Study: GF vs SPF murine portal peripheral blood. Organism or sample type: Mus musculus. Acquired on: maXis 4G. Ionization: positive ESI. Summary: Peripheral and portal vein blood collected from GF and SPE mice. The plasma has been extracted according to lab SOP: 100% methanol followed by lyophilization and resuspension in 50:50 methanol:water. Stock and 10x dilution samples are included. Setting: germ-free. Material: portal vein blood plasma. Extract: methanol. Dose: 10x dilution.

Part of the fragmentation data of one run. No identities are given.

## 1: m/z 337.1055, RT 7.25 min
113.0594[12]|136.9692[11]|173.8913[9]|177.0358[10]|184.8779[12]|211.0642[12]|227.8804[12]|228.9772[9]|235.8784[9]|243.9385[12]|246.9632[11]|255.0904[9]|262.7986[12]|299.0828[10]|302.0037[9]|331.2108[11]|335.1949[10]|337.1041[100]

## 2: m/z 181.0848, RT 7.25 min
83.0845[10]|84.9584[7]|89.0597[16]|112.9581[9]|115.9806[11]|121.9678[10]|122.0593[10]|123.0794[7]|135.0737[13]|137.0589[10]|139.0171[14]|139.9256[9]|141.9178[9]|141.9609[14]|146.9742[11]|155.9766[11]|159.9716[9]|181.0843[100]

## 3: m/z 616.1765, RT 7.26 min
207.9175[2]|267.9402[2]|351.9627[2]|467.0946[2]|477.9960[2]|482.1170[3]|483.1173[3]|484.1296[2]|497.1434[7]|498.1489[23]|499.1501[12]|500.1522[4]|555.1619[2]|557.1608[26]|558.1671[18]|559.1702[4]|614.1851[7]|616.1771[100]

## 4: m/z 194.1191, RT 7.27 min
84.9596[12]|89.0614[12]|107.9610[50]|109.9587[16]|113.9411[10]|128.9883[9]|131.9186[10]|135.0476[50]|142.9749[11]|146.9722[12]|147.0729[17]|151.9521[22]|153.9470[11]|167.9962[10]|169.9659[10]|171.9601[10]|183.0862[11]|194.1184[100]

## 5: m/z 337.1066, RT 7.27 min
95.0847[12]|113.0626[12]|131.0030[16]|138.9909[11]|142.9468[15]|174.9161[12]|181.1323[18]|184.9923[11]|200.8585[12]|214.8726[11]|222.9338[12]|227.8831[12]|294.9390[12]|300.8669[12]|303.9297[11]|316.9369[12]|335.2212[14]|337.1058[100]

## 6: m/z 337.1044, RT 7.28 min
95.0507[12]|134.9773[11]|166.9807[10]|167.0353[14]|177.0291[12]|186.9079[11]|245.0081[12]|263.0432[10]|266.1201[11]|275.9146[11]|276.8906[13]|292.0747[10]|298.0070[12]|319.9000[12]|331.2179[11]|335.1413[16]|335.2107[13]|337.1044[100]

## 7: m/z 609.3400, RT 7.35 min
139.0764[4]|147.0639[4]|220.1432[5]|221.8320[4]|289.0013[4]|365.9405[4]|372.0437[4]|399.9628[5]|406.7934[4]|428.8360[4]|483.9121[5]|498.0414[4]|515.5346[5]|555.1563[6]|562.0121[5]|565.5265[4]|607.3327[9]|609.3391[100]

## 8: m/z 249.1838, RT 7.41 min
80.9505[8]|107.0873[7]|108.9133[7]|113.0623[9]|135.0834[13]|148.0395[11]|150.0490[7]|169.0508[11]|176.0456[8]|178.0571[27]|178.9996[14]|184.9879[8]|189.9758[9]|200.9720[8]|208.0788[10]|215.0798[7]|236.0828[7]|249.1810[100]

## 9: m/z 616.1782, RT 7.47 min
208.9658[15]|210.9181[20]|212.9202[17]|289.9705[15]|483.1266[27]|484.1317[26]|497.1487[23]|498.1473[32]|499.1608[23]|557.1660[54]|558.0212[20]|558.1643[17]|559.1807[15]|572.1445[26]|573.1364[23]|586.1606[18]|614.1592[73]|616.1743[100]

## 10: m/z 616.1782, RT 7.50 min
210.9211[45]|212.9152[41]|227.9269[35]|247.9682[23]|254.9190[25]|413.9738[33]|497.1422[42]|498.1421[60]|512.1259[22]|525.1370[21]|526.1428[62]|527.1507[21]|528.1683[40]|557.1700[21]|558.1661[54]|572.1552[50]|614.1636[100]|616.1796[100]

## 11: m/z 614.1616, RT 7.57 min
276.8684[24]|361.8879[19]|385.8910[19]|422.9606[23]|469.1132[20]|485.1386[26]|486.1309[34]|498.1461[98]|499.1624[36]|501.1522[31]|513.1242[31]|517.1407[31]|557.1590[93]|570.1561[29]|572.1491[70]|573.1546[54]|586.1700[35]|614.1702[100]

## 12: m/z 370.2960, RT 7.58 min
85.0309[51]|85.0643[18]|101.0622[33]|111.0473[49]|129.0576[60]|147.0668[69]|169.1256[23]|182.9586[23]|183.1564[17]|206.9716[21]|246.1384[21]|256.9155[19]|259.1750[16]|293.1868[18]|297.1725[16]|311.1535[22]|324.8233[19]|370.2942[100]

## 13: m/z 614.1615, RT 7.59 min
193.0527[15]|399.1608[16]|457.1020[15]|465.0617[13]|470.1186[12]|482.1184[19]|493.1680[14]|498.1426[30]|499.1588[23]|526.1408[17]|527.1445[43]|528.1609[18]|530.1339[14]|558.1710[18]|572.1438[33]|573.1498[16]|612.1680[13]|614.1592[100]

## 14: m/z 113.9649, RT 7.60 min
82.9817[10]|90.9576[9]|90.9999[35]|92.0011[37]|100.0071[24]|100.9464[22]|113.9652[100]

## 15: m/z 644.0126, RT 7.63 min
115.0372[18]|124.0830[20]|177.1270[26]|196.9794[17]|238.9945[16]|246.0296[16]|270.1317[17]|337.1636[16]|351.0252[18]|370.1185[20]|489.2555[24]|511.9516[17]|542.9827[16]|548.9486[17]|555.5212[29]|557.3943[16]|641.3155[19]|644.0093[100]

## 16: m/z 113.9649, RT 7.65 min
79.0554[8]|81.9966[18]|82.9972[14]|90.9488[46]|91.0024[25]|92.0046[30]|97.0677[11]|101.0333[17]|102.0150[16]|108.9602[15]|113.9652[100]

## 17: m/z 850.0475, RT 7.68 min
84.0255[5]|104.1035[8]|167.9388[4]|245.9375[5]|299.9269[7]|327.9857[5]|337.8752[6]|435.9621[5]|437.1967[6]|440.9794[5]|543.9711[5]|663.1641[5]|675.9873[8]|774.0884[5]|807.9979[100]|808.9933[23]|810.0341[7]|850.0408[17]

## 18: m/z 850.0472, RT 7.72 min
104.1081[13]|165.9420[8]|227.9296[8]|317.9397[9]|359.9059[8]|365.9404[10]|389.0059[7]|549.2333[9]|563.2906[8]|563.9699[9]|574.1468[10]|624.4708[10]|642.5184[8]|655.9835[14]|727.6636[10]|808.0012[100]|809.0102[26]|850.0481[18]

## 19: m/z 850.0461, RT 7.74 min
155.9825[5]|225.9301[7]|227.9258[5]|229.9280[6]|262.0790[5]|305.0139[5]|319.9303[10]|518.0493[6]|543.9572[10]|583.9738[11]|655.9707[7]|675.9814[17]|702.6019[9]|808.0036[100]|808.5602[6]|809.0139[18]|846.5006[5]|850.0581[27]

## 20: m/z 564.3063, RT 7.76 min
87.1014[7]|104.1099[48]|132.9796[7]|146.9881[15]|177.0923[7]|201.9367[6]|237.8399[6]|298.8686[6]|302.9639[7]|314.0665[10]|352.4290[7]|498.5050[7]|505.2323[53]|506.2396[16]|535.5136[10]|561.7910[10]|562.3012[10]|564.3051[100]

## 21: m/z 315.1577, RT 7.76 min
95.0885[16]|111.0805[11]|133.0998[8]|137.1006[10]|149.0639[16]|149.1355[9]|150.0630[11]|157.0185[12]|207.0363[8]|209.0174[9]|225.0437[18]|237.0598[13]|275.1656[10]|281.0648[17]|298.0783[11]|305.1111[13]|313.3639[10]|315.1616[100]

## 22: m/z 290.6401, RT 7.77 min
97.0666[10]|104.1103[19]|112.9911[17]|117.0755[10]|131.0863[11]|136.9312[25]|145.1031[11]|149.0330[13]|154.9430[14]|173.0963[100]|184.0750[42]|197.0758[14]|198.0607[15]|201.0919[62]|204.0287[12]|240.1021[10]|251.0066[14]|254.1219[10]

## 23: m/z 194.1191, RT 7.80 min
82.9823[7]|107.9619[19]|108.9535[8]|132.0085[7]|135.0444[17]|138.0678[14]|139.0093[11]|152.9503[7]|152.9717[7]|152.9991[12]|153.9505[22]|164.9874[9]|167.0256[7]|169.9780[7]|172.0565[9]|173.0681[9]|175.9195[9]|194.1180[100]

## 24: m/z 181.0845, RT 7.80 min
97.9691[16]|98.9870[20]|100.9542[16]|107.0763[20]|113.9642[47]|120.9151[23]|123.0784[14]|125.0590[18]|139.9226[22]|140.9569[15]|141.9227[15]|141.9604[18]|153.0092[16]|155.9751[16]|157.9384[28]|158.0503[15]|159.9703[47]|181.0809[100]

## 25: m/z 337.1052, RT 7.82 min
83.0881[14]|100.9911[15]|104.0724[15]|109.1045[15]|131.0043[22]|151.1491[20]|201.0395[16]|226.9087[14]|248.0299[18]|255.0276[17]|259.8769[17]|266.0833[20]|275.0954[14]|277.1733[15]|283.0417[17]|285.0303[22]|331.2138[15]|337.1048[100]

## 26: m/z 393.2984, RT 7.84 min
131.0003[11]|148.9309[9]|176.9724[12]|196.0320[12]|203.0391[10]|204.9336[9]|237.0736[11]|249.1620[16]|271.0838[9]|273.0775[10]|301.1061[17]|319.9076[9]|335.0190[9]|345.9766[12]|359.2273[10]|362.0308[9]|378.2344[10]|393.2952[100]

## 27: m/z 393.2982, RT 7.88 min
135.0078[12]|202.9167[12]|238.0782[16]|255.0026[18]|259.1298[12]|265.0286[12]|269.9827[17]|313.1666[16]|313.2105[16]|314.6673[12]|329.1852[12]|332.8700[12]|332.9247[12]|341.0942[13]|348.0078[13]|352.8819[14]|354.1692[13]|393.2945[100]

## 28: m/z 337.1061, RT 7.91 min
82.9446[13]|95.0856[12]|142.1266[19]|155.0345[12]|165.0939[16]|185.9991[12]|191.1066[17]|191.1466[15]|192.8493[16]|192.9788[13]|242.1048[12]|273.0399[13]|276.8812[13]|278.2208[14]|312.8589[13]|319.9485[12]|335.1878[14]|337.1038[100]

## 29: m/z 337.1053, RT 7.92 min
97.1032[10]|100.9881[17]|136.9179[10]|139.0351[16]|174.9698[21]|184.9908[11]|185.0067[12]|249.1824[17]|272.8359[13]|279.0801[28]|295.1836[16]|301.0779[12]|308.9005[11]|312.8576[11]|312.8980[15]|315.0725[10]|335.3094[11]|337.1062[100]

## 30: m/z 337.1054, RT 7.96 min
99.0480[10]|114.0931[10]|125.0222[11]|139.1508[11]|157.0169[9]|159.0489[15]|169.0957[14]|181.0159[10]|225.9700[11]|235.0930[9]|259.1274[10]|279.0299[10]|279.1578[12]|284.8941[11]|290.9397[12]|321.2167[14]|335.2602[9]|337.1049[100]

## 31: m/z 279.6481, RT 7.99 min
86.1049[6]|104.1095[16]|112.9899[10]|118.9226[12]|125.0010[32]|131.0012[5]|135.9251[11]|136.9324[12]|162.9478[8]|166.0603[9]|167.0440[7]|180.9576[7]|181.0245[15]|184.0731[42]|192.9536[5]|219.1780[9]|240.0995[100]|241.1047[13]

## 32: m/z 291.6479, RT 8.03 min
104.1091[27]|160.9904[16]|162.9481[28]|166.0630[25]|180.9590[61]|181.0262[40]|184.0751[78]|184.8626[17]|192.9584[22]|198.9768[16]|206.9261[19]|216.9780[24]|221.0479[21]|224.1049[17]|240.1015[100]|244.0163[17]|247.0360[24]|250.1942[16]

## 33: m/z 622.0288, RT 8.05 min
225.9311[2]|245.9347[2]|247.9325[3]|267.9424[2]|269.9351[2]|287.9490[2]|289.9472[2]|309.9516[2]|329.9598[2]|361.2738[3]|373.9637[2]|393.9700[3]|415.9684[2]|475.9999[3]|477.9905[4]|540.0057[10]|558.0115[3]|622.0295[100]

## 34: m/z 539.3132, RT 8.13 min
86.0975[11]|104.1087[89]|105.1103[3]|125.0007[22]|146.9830[11]|180.9568[4]|181.0252[2]|184.0744[100]|319.1903[4]|337.2740[8]|338.2777[3]|473.1927[6]|483.2498[48]|484.2515[4]|502.3310[6]|509.7738[4]|526.3224[3]|539.3127[59]

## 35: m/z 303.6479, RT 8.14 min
86.0986[34]|93.0715[14]|94.0748[14]|104.1080[75]|112.9909[41]|125.0016[30]|133.0036[12]|139.0318[12]|158.0415[15]|162.9496[36]|180.9585[61]|181.0247[12]|184.0753[100]|210.9721[15]|240.1004[51]|241.1063[19]|289.1545[13]|295.1443[22]

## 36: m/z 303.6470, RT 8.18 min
86.0987[66]|104.1095[67]|111.1184[33]|112.9887[45]|136.9341[42]|137.9673[47]|166.0632[36]|184.0735[100]|192.9554[37]|203.0150[31]|210.9692[35]|219.0321[31]|241.1343[45]|260.9792[31]|263.0128[37]|276.9210[31]|293.9256[36]|302.0525[32]

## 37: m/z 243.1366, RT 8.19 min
115.9768[7]|123.0811[9]|149.0133[7]|150.8980[10]|168.0643[17]|169.0958[12]|170.0530[9]|174.0204[7]|175.0257[9]|184.9967[7]|197.0104[18]|201.9433[8]|204.9218[9]|212.0596[9]|217.0747[8]|220.0240[12]|226.0478[12]|243.1358[100]

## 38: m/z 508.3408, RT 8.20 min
104.1075[24]|125.0059[5]|141.0177[5]|157.0686[6]|167.0199[5]|172.1386[5]|184.0765[49]|185.0788[11]|207.0668[4]|209.1663[9]|249.0106[5]|319.1961[6]|338.0984[5]|388.8896[5]|469.1846[5]|490.3295[6]|496.2570[5]|508.3388[100]

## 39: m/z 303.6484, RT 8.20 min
82.9449[31]|84.9586[31]|90.9499[31]|91.0537[100]|101.9567[29]|104.1109[44]|113.0628[33]|119.0850[45]|125.0001[35]|163.0119[31]|172.0209[30]|212.2383[49]|229.0192[34]|230.9812[42]|279.1237[54]|280.1461[45]|288.0814[41]|302.1450[29]

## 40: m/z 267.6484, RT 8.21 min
86.0968[11]|104.1096[17]|112.9944[16]|125.0008[20]|136.9330[18]|166.0686[12]|184.0737[70]|185.0804[19]|198.9644[12]|210.9759[9]|224.9419[7]|226.9354[8]|235.1503[8]|240.1017[100]|241.1154[9]|243.8743[9]|244.8664[12]|249.1373[11]

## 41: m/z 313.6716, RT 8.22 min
92.0600[22]|101.0451[20]|107.0453[19]|149.0591[35]|158.9764[21]|162.9456[18]|167.0483[19]|170.9375[20]|175.9736[23]|184.0738[100]|225.0424[18]|240.1024[78]|277.1542[60]|297.1301[26]|301.0657[22]|304.1188[31]|309.1507[28]|313.6693[62]

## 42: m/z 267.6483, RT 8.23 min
81.0722[11]|84.0898[10]|85.1040[12]|86.0974[29]|95.0089[12]|95.0848[10]|98.9822[10]|99.9892[11]|104.1086[20]|105.0378[10]|112.9910[12]|125.0026[43]|181.0255[24]|184.0751[100]|189.1247[10]|231.0888[11]|240.0980[85]|241.8445[10]

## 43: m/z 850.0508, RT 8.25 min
104.1075[16]|175.9879[11]|184.0727[8]|250.9144[7]|299.9273[11]|325.1032[6]|357.9445[6]|538.7811[5]|563.9551[5]|566.3204[6]|567.0681[6]|618.2190[6]|621.3571[5]|657.9559[5]|675.9910[10]|807.9991[100]|809.0037[16]|850.0561[14]

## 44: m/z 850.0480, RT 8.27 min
104.1079[7]|153.0016[5]|173.9932[7]|206.9165[6]|245.9317[5]|256.9706[7]|317.9365[7]|319.9351[11]|357.9585[5]|431.9413[6]|443.1489[5]|457.7274[5]|669.4680[5]|675.9946[7]|807.3197[6]|808.0009[100]|809.0040[17]|850.0511[19]

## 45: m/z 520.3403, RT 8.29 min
104.1087[21]|125.0008[11]|133.0862[5]|157.0259[4]|166.0684[5]|184.0737[100]|213.9991[7]|245.0673[4]|250.9131[5]|313.2697[7]|315.1206[5]|355.7776[6]|427.4790[5]|453.9800[6]|502.3317[9]|507.4994[5]|518.3224[22]|520.3374[87]

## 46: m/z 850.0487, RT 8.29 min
152.0583[7]|171.9954[6]|184.0773[8]|184.1132[8]|227.9282[13]|245.9311[7]|245.9490[9]|267.0397[7]|300.9371[9]|349.0985[7]|407.0461[7]|543.9590[8]|630.8419[6]|675.9827[8]|694.0014[7]|807.9941[100]|808.9937[27]|850.0480[25]

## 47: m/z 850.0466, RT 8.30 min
80.9485[8]|166.0275[8]|175.9904[11]|227.9258[17]|245.9386[13]|253.9570[8]|351.8965[8]|360.9883[8]|433.2272[11]|470.9505[8]|483.5466[11]|563.9658[13]|675.9692[8]|735.7270[9]|743.7646[9]|807.9975[100]|809.0223[13]|850.0483[10]

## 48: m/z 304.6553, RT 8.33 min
91.0572[74]|105.0670[34]|167.0504[52]|177.0237[54]|184.0737[100]|199.1533[38]|199.9779[35]|212.2399[35]|213.2354[37]|222.0184[47]|244.9236[43]|249.1120[41]|258.9389[40]|260.9593[38]|263.2075[40]|265.0386[38]|289.1055[43]|290.0775[44]

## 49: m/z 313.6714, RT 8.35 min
125.0005[43]|149.0166[18]|163.0144[24]|166.0610[21]|167.0439[31]|180.9604[30]|184.0753[25]|198.9712[26]|237.9870[17]|242.0280[16]|252.9581[18]|256.0087[39]|277.1554[100]|277.2866[16]|286.1609[21]|293.1568[26]|295.1953[22]|313.6691[100]

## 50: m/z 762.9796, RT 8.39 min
104.1087[100]|105.1121[13]|184.0754[62]|185.0765[15]|194.0006[8]|313.2769[10]|345.1647[8]|348.9423[6]|459.2484[34]|461.2630[8]|478.3276[13]|485.7724[10]|518.3274[39]|519.3205[14]|584.3021[7]|759.5698[17]|760.5827[7]|762.9837[66]

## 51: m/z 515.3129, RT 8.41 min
86.0981[14]|102.0699[3]|104.1087[75]|105.1119[4]|146.9819[15]|164.9975[4]|181.0316[4]|192.0200[4]|198.9654[6]|240.1081[4]|252.8066[3]|313.2711[14]|337.1008[3]|459.2503[59]|460.2496[11]|478.2569[4]|478.3293[13]|515.3121[100]

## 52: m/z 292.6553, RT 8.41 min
86.0969[49]|104.1138[29]|125.0006[43]|136.9326[81]|139.0323[33]|149.0350[30]|154.9416[41]|158.0464[29]|162.9499[54]|177.0099[29]|180.9597[39]|184.0763[100]|230.9982[29]|235.1310[33]|240.0994[54]|254.1158[31]|256.1477[30]|269.0440[33]

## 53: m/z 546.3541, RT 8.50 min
104.1057[73]|131.0018[15]|175.0344[18]|184.0749[100]|220.8606[15]|237.1478[17]|247.9319[17]|291.0216[15]|320.2207[18]|337.2335[20]|431.9444[36]|449.7195[19]|506.2058[18]|526.5143[19]|526.9902[24]|527.0197[20]|543.4223[15]|544.3379[17]

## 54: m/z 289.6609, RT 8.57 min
81.0749[16]|104.1096[32]|136.1220[14]|136.9393[15]|149.1326[18]|181.0296[17]|182.0358[15]|184.0760[37]|196.9317[44]|209.0249[15]|218.8624[15]|237.9941[54]|240.1021[60]|241.1011[19]|253.9565[18]|256.0031[100]|257.0201[16]|274.0050[18]

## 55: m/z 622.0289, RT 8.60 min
185.9485[2]|186.9653[2]|225.9320[2]|227.9267[3]|229.9203[2]|247.9335[2]|267.9419[2]|269.9362[3]|274.9359[2]|287.9474[3]|289.9415[3]|331.9569[2]|352.9507[2]|393.9728[2]|477.9874[2]|540.0027[10]|558.0198[2]|622.0282[100]

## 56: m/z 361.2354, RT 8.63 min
99.0445[4]|153.0914[4]|154.9450[3]|156.9841[3]|157.0148[3]|163.0775[6]|176.9370[4]|186.9215[3]|229.0779[3]|249.1069[3]|284.9060[4]|289.1522[3]|293.0905[3]|313.2169[3]|325.0343[3]|342.2599[3]|359.1576[6]|361.2326[100]

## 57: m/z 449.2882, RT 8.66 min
97.1016[12]|139.0768[12]|170.9911[12]|171.0070[15]|184.8878[11]|185.1583[12]|221.9346[11]|224.0744[13]|229.0710[11]|267.1263[14]|268.1714[16]|289.0419[11]|293.1396[10]|353.1224[10]|373.2393[11]|387.9953[17]|402.9093[12]|449.2875[100]

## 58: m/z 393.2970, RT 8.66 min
104.1066[15]|130.9984[17]|137.1316[21]|176.8971[14]|197.0783[14]|210.0076[21]|216.8739[15]|223.1385[15]|224.9350[14]|240.0302[17]|242.9445[15]|300.9310[14]|302.0310[16]|333.1728[22]|338.9002[16]|358.4283[14]|390.9636[19]|393.2939[100]

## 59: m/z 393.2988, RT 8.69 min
121.1002[12]|141.0002[17]|167.9743[13]|186.9546[15]|191.1807[12]|197.1187[13]|224.8941[16]|256.2215[12]|256.8753[15]|259.9339[13]|265.0329[12]|308.8717[13]|344.9736[18]|345.2050[17]|346.1522[13]|353.2897[12]|359.2706[13]|393.3022[100]

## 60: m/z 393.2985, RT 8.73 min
104.1090[14]|151.1447[16]|167.0335[14]|175.0007[15]|183.0841[14]|202.0066[14]|223.1037[14]|226.9330[17]|251.1858[14]|263.0926[15]|277.0272[15]|282.0632[12]|284.9361[22]|289.0440[16]|333.1782[16]|338.3609[13]|348.0230[12]|393.2944[100]

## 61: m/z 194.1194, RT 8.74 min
83.0217[7]|107.9620[14]|109.9607[14]|121.0169[7]|133.0920[7]|134.9604[8]|135.0446[30]|150.9349[6]|151.9514[28]|153.0977[6]|154.1203[7]|154.9738[8]|158.0144[6]|168.1011[7]|169.9588[5]|170.9437[11]|189.0465[7]|194.1209[100]

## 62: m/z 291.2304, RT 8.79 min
81.0724[8]|87.9404[10]|98.9885[10]|104.1031[7]|124.0887[11]|134.9424[10]|139.0067[9]|143.9736[11]|145.0051[11]|154.9388[9]|171.0204[9]|188.9610[8]|191.0663[10]|214.0208[12]|227.0193[19]|233.1879[9]|259.9861[9]|291.2277[100]

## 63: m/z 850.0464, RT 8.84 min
167.9398[9]|175.9888[8]|206.0102[7]|227.9423[11]|245.9371[15]|307.0038[7]|357.1640[7]|410.9948[6]|523.9637[7]|543.9902[7]|655.9587[7]|720.1401[6]|739.7386[6]|767.1178[7]|808.0035[100]|808.9976[27]|809.9882[7]|850.0425[15]

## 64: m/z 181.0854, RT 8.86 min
96.9746[10]|97.9700[16]|113.9630[12]|115.9875[14]|120.9585[11]|123.0441[20]|123.0831[11]|137.9649[15]|141.9304[10]|141.9591[9]|142.9678[12]|146.9745[9]|153.9879[9]|157.0187[11]|159.9725[14]|161.9560[11]|176.9834[10]|181.0847[100]

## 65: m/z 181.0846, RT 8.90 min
85.0658[18]|97.9687[21]|97.9935[22]|121.0821[14]|123.0438[57]|125.9634[13]|137.0608[14]|137.9568[13]|139.9240[15]|139.9661[42]|141.9557[14]|142.9465[15]|157.9326[11]|159.9670[22]|160.0333[15]|163.9296[11]|178.9809[22]|181.0854[100]

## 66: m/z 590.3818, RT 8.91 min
104.1081[25]|125.0012[9]|142.0208[10]|184.0748[100]|196.9735[10]|227.0612[10]|296.8270[14]|356.9234[11]|379.8321[10]|389.3087[18]|395.9773[10]|399.1504[10]|441.1808[9]|483.8787[9]|533.2762[11]|551.0070[9]|566.3578[9]|590.3812[79]

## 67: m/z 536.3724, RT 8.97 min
104.1110[18]|115.9614[9]|125.0003[18]|184.0780[100]|185.0806[27]|189.0981[10]|207.0775[10]|243.0750[12]|259.1305[10]|268.0704[10]|320.7562[11]|384.1688[10]|460.3893[9]|512.6589[9]|518.3696[14]|534.3307[12]|534.6669[14]|536.3694[91]

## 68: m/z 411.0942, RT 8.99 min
115.9527[13]|139.8924[12]|144.9217[13]|177.0188[12]|181.0148[13]|189.8882[12]|195.0669[32]|214.9499[13]|243.1433[17]|249.1404[14]|251.1330[14]|285.1162[21]|293.2554[17]|331.1524[15]|341.2290[15]|353.1550[13]|382.7296[13]|411.0929[100]

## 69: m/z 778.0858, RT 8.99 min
104.1082[28]|136.1205[15]|152.0388[14]|164.9657[22]|184.0755[88]|197.0225[15]|244.9340[15]|257.9501[15]|283.1195[15]|323.2299[19]|384.9294[16]|443.0108[15]|505.0034[15]|546.3577[25]|606.3973[20]|693.8809[14]|693.9882[100]|774.5814[15]

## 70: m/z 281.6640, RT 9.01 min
86.0947[24]|104.0983[27]|123.0425[19]|125.0000[47]|133.0992[21]|139.0729[18]|149.0224[27]|154.9384[17]|180.9576[28]|184.0754[71]|192.9441[17]|222.9036[18]|224.1035[17]|225.1043[16]|232.9152[18]|237.1669[23]|240.0297[17]|240.0986[100]

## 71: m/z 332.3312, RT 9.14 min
91.0560[24]|92.0575[11]|119.9995[6]|149.0642[7]|167.0419[6]|184.0748[12]|194.0245[6]|196.9285[13]|228.9754[6]|237.9942[8]|240.0981[11]|240.2672[24]|256.0056[25]|282.0216[9]|299.0722[7]|307.2205[7]|330.0458[8]|332.3325[100]

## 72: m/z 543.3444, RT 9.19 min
86.0991[16]|104.1078[100]|125.0004[15]|136.9367[6]|146.9824[12]|180.9605[10]|184.0747[8]|212.0484[6]|284.8897[5]|341.3089[19]|487.2776[73]|488.2827[17]|498.4975[7]|506.3619[7]|507.4872[6]|507.9923[8]|513.8122[9]|543.3434[81]

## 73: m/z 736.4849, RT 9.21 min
104.1093[18]|121.0649[9]|147.0824[16]|167.0579[9]|174.1469[11]|178.0146[11]|184.0704[36]|257.1490[13]|277.2124[9]|375.1540[9]|415.2434[11]|432.1016[12]|454.9183[13]|543.3544[11]|545.3381[10]|546.3619[18]|629.2781[12]|736.4869[100]

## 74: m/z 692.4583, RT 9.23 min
89.0592[8]|121.0676[10]|133.0911[5]|177.1153[8]|184.0771[9]|187.1513[5]|233.1892[9]|257.1403[6]|270.0894[5]|271.1542[6]|277.2218[10]|302.8796[4]|315.1717[5]|396.8935[5]|432.8128[5]|598.2806[6]|625.3367[4]|692.4540[100]
